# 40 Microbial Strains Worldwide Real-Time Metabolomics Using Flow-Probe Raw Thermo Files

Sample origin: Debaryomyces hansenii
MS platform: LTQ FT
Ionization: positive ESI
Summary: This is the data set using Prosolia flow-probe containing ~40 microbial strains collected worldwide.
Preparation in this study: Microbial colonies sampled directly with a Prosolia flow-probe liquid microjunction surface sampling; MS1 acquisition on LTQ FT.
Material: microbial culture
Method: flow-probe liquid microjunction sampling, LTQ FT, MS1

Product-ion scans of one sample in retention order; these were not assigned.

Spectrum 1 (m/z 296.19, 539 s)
Ion m/z = 103.89, 104.96, 164.79, 186.80, 226.91, 236.89, 254.76, 277.07, 277.98, 279.05
int = 100, 4, 4, 32, 4, 45, 21, 4, 7, 4

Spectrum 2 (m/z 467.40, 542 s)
Ion m/z = 274.96, 287.02, 375.01, 407.14, 408.93, 423.12, 430.60, 448.23, 449.20, 450.22
int = 6, 5, 5, 3, 3, 4, 3, 18, 100, 25

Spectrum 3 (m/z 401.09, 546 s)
Ion m/z = 280.00, 281.00, 296.86, 338.84, 340.86, 341.89, 364.91, 382.00, 382.89, 384.01
int = 75, 11, 100, 46, 5, 6, 5, 7, 29, 7

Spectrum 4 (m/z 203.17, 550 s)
Ion m/z = 84.90, 87.84, 115.84, 142.85, 144.88, 157.94, 159.03, 183.94, 184.95, 185.88
int = 23, 58, 57, 32, 43, 100, 16, 25, 53, 31

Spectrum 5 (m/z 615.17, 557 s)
Ion m/z = 516.89, 524.81, 552.85, 555.95, 557.13, 569.91, 577.87, 595.92, 596.88, 598.00
int = 30, 22, 39, 14, 100, 24, 17, 17, 67, 25

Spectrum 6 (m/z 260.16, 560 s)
Ion m/z = 103.90, 104.92, 154.78, 155.81, 167.83, 198.85, 199.83, 202.79, 240.92, 242.02
int = 5, 7, 100, 9, 26, 95, 10, 10, 13, 10

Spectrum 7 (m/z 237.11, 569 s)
Ion m/z = 132.82, 133.88, 146.82, 154.92, 176.77, 190.82, 195.02, 218.86, 219.95, 220.93
int = 100, 3, 5, 2, 19, 11, 2, 27, 3, 3

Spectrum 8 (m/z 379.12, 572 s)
Ion m/z = 186.80, 198.86, 258.90, 274.84, 280.90, 288.82, 298.91, 316.89, 360.85, 361.96
int = 24, 26, 18, 61, 28, 20, 17, 98, 100, 16

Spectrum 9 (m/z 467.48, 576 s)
Ion m/z = 351.01, 374.98, 398.82, 407.13, 408.94, 431.00, 431.98, 448.17, 449.21, 450.24
int = 8, 12, 9, 7, 18, 8, 6, 19, 100, 32

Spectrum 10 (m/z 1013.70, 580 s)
Ion m/z = 851.28, 953.12, 954.36, 955.74, 975.61, 976.53, 977.61, 993.59, 994.52, 995.64
int = 22, 32, 45, 26, 27, 100, 52, 34, 95, 57

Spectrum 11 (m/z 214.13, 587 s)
Ion m/z = 96.78, 154.97, 157.00, 169.00, 171.04, 172.00, 185.00, 194.81, 195.86, 196.99
int = 10, 11, 16, 13, 16, 17, 26, 94, 100, 33

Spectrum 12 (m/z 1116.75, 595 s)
Ion m/z = 1057.06, 1058.58, 1077.67, 1078.56, 1079.50, 1080.45, 1096.30, 1097.32, 1098.37, 1099.47
int = 26, 19, 24, 27, 84, 73, 24, 100, 68, 18

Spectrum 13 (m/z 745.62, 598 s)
Ion m/z = 463.22, 464.22, 621.41, 686.75, 687.87, 708.73, 709.76, 726.25, 726.94, 727.51
int = 100, 23, 7, 9, 7, 14, 10, 13, 10, 10

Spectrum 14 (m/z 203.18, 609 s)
Ion m/z = 84.89, 87.83, 115.84, 142.83, 144.97, 157.96, 158.96, 159.88, 184.94, 185.96
int = 8, 52, 62, 23, 14, 100, 14, 13, 27, 21

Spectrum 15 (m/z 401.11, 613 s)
Ion m/z = 280.11, 296.93, 338.89, 340.96, 342.03, 362.73, 364.86, 382.00, 382.90, 384.02
int = 11, 100, 48, 9, 16, 10, 32, 9, 40, 8
